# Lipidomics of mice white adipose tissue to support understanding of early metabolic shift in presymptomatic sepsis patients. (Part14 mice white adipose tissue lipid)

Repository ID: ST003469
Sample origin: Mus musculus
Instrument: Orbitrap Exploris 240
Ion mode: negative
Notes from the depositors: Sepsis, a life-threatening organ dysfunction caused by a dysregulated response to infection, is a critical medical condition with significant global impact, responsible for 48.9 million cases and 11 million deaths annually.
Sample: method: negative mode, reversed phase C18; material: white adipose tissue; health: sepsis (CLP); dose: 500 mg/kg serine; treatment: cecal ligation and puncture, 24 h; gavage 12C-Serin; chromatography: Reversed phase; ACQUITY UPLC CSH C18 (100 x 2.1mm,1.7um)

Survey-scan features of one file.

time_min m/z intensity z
8.52 727.496 1.1e5 1
8.54 760.336 5.6e5 -
8.54 217.866 3.6e5 -
8.54 798.324 3.2e5 1
8.54 771.315 2.0e5 1
8.54 768.367 9.6e4 -
8.55 953.122 1.1e5 1
8.56 870.480 1.1e5 -
8.57 808.510 1.9e5 1
8.61 772.528 1.6e5 1
8.61 1107.980 1.1e5 1
8.65 205.840 6.1e5 -
8.65 221.889 1.4e5 -
8.75 242.898 9.2e4 -
8.78 812.582 1.1e5 1
8.82 207.837 5.9e5 -
8.82 303.939 1.9e5 -
8.86 710.555 9.2e4 -
8.89 709.551 1.9e5 -
8.92 816.575 1.7e5 1
8.93 672.497 1.2e5 1
8.93 616.224 1.2e5 -
8.97 819.465 2.2e5 1
8.97 830.358 1.4e5 -
8.97 894.155 1.2e5 -
8.98 787.354 4.6e5 1
8.98 820.330 2.3e5 1
8.98 772.330 1.6e5 -
8.98 819.334 1.4e5 -
8.98 747.463 1.3e5 -
8.98 782.358 1.1e5 1
8.99 785.357 6.3e5 -
8.99 721.490 1.3e5 -
9.00 770.487 2.8e5 -
9.00 828.361 2.0e5 1
9.00 491.359 1.7e5 1
9.00 893.154 1.6e5 -
9.00 694.470 1.3e5 1
9.00 1013.088 1.1e5 1
9.00 995.075 1.0e5 -
